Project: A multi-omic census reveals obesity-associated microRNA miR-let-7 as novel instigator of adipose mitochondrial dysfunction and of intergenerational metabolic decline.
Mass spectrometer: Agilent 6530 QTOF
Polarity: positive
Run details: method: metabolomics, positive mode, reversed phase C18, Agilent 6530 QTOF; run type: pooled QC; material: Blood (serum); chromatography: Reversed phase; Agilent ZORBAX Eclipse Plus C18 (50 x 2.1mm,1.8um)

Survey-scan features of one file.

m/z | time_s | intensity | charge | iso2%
194.1224 | 590 | 6.0e2 | - | -
457.2714 | 590 | 4.6e2 | - | -
318.7907 | 590 | 9.6e2 | - | -
172.8611 | 590 | 5.6e2 | - | -
95.5019 | 590 | 4.1e2 | - | -
166.4750 | 590 | 3.7e2 | - | -
122.1692 | 590 | 3.5e2 | - | -
201.1028 | 590 | 2.7e2 | - | -
313.9287 | 590 | 6.7e2 | - | -
88.9802 | 590 | 5.0e2 | - | -
111.9678 | 590 | 4.4e2 | - | -
193.9302 | 591 | 5.8e2 | - | -
207.9818 | 591 | 5.5e2 | - | -
161.0549 | 591 | 4.1e2 | - | -
127.4574 | 591 | 1.6e3 | - | -
302.9041 | 591 | 5.8e2 | - | -
168.0120 | 591 | 5.8e2 | - | -
234.9981 | 591 | 4.9e2 | - | -
111.0561 | 591 | 4.8e2 | - | -
717.1277 | 591 | 3.0e2 | - | -
129.4751 | 591 | 6.0e2 | - | -
208.9459 | 591 | 6.0e2 | - | -
90.9336 | 591 | 5.7e2 | - | -
227.1236 | 591 | 5.2e2 | - | -
95.9504 | 592 | 1.2e3 | - | -
355.8729 | 592 | 7.9e2 | - | -
297.8760 | 592 | 6.5e2 | - | -
201.9874 | 592 | 5.9e2 | - | -
110.5192 | 592 | 5.8e2 | - | -
119.0859 | 592 | 4.1e2 | - | -
101.9621 | 592 | 8.2e2 | - | -
255.9358 | 592 | 7.7e2 | - | -
140.0628 | 592 | 6.5e2 | - | -
318.7952 | 592 | 6.5e2 | - | -
188.9772 | 592 | 6.4e2 | - | -
116.0714 | 592 | 5.2e2 | - | -
90.6076 | 592 | 3.5e2 | - | -
168.0067 | 592 | 8.4e2 | - | -
160.1095 | 592 | 4.4e2 | - | -
68.9399 | 592 | 3.7e2 | - | -
375.8639 | 592 | 3.3e2 | - | -
98.9700 | 593 | 1.2e3 | - | -
259.8897 | 593 | 8.6e2 | - | -
923.2498 | 593 | 7.7e2 | - | -
199.0287 | 593 | 1.1e3 | - | -
303.8864 | 593 | 9.3e2 | - | -
246.9330 | 593 | 7.2e2 | - | -
314.8549 | 593 | 6.1e2 | - | -
206.9175 | 593 | 5.6e2 | - | -
225.9997 | 593 | 5.6e2 | - | -
325.9151 | 593 | 5.4e2 | - | -
122.1401 | 593 | 5.3e2 | - | -
112.0129 | 594 | 6.6e2 | - | -
234.9986 | 594 | 5.1e2 | - | -
40.4946 | 594 | 4.4e2 | - | -
276.8934 | 595 | 9.1e2 | - | -
217.1049 | 595 | 5.3e2 | - | -
271.1551 | 595 | 4.2e2 | - | -
94.9671 | 595 | 3.9e2 | - | -
304.8947 | 595 | 1.7e3 | - | -
248.8650 | 595 | 6.1e2 | - | -
201.9855 | 595 | 5.9e2 | - | -
347.8622 | 595 | 4.1e2 | - | -
219.8957 | 595 | 3.4e2 | - | -
140.9881 | 595 | 1.1e3 | - | -
144.0353 | 595 | 9.8e2 | - | -
194.1195 | 595 | 9.7e2 | - | -
207.9884 | 595 | 6.0e2 | - | -
161.0479 | 595 | 5.7e2 | - | -
126.9717 | 596 | 9.4e2 | - | -
314.8495 | 596 | 7.7e2 | - | -
313.9182 | 596 | 6.6e2 | - | -
193.9289 | 596 | 5.6e2 | - | -
64.0808 | 596 | 5.6e2 | - | -
168.9205 | 596 | 1.1e3 | - | -
150.9891 | 596 | 7.9e2 | - | -
119.0892 | 596 | 4.7e2 | - | -
300.9062 | 596 | 4.5e2 | - | -
302.9086 | 596 | 3.8e2 | - | -
202.9473 | 596 | 6.0e2 | - | -
152.0347 | 596 | 5.3e2 | - | -
404.8164 | 596 | 4.4e2 | - | -
297.8805 | 596 | 3.5e2 | - | -
529.4899 | 597 | 6.0e2 | - | -
237.9788 | 597 | 5.2e2 | - | -
139.0454 | 597 | 4.1e2 | - | -
279.9038 | 597 | 3.8e2 | - | -
160.9631 | 597 | 7.9e2 | - | -
193.9905 | 597 | 6.2e2 | - | -
298.8761 | 597 | 5.7e2 | - | -
152.4804 | 597 | 4.3e2 | - | -
111.0626 | 597 | 3.7e2 | - | -
110.9710 | 597 | 6.6e2 | - | -
288.8999 | 598 | 8.2e2 | - | -
224.9934 | 598 | 5.1e2 | - | -
227.1266 | 598 | 5.1e2 | - | -
376.8275 | 598 | 4.8e2 | - | -
150.1096 | 598 | 3.8e2 | - | -
61.0720 | 598 | 2.9e2 | - | -
255.9400 | 598 | 8.0e2 | - | -
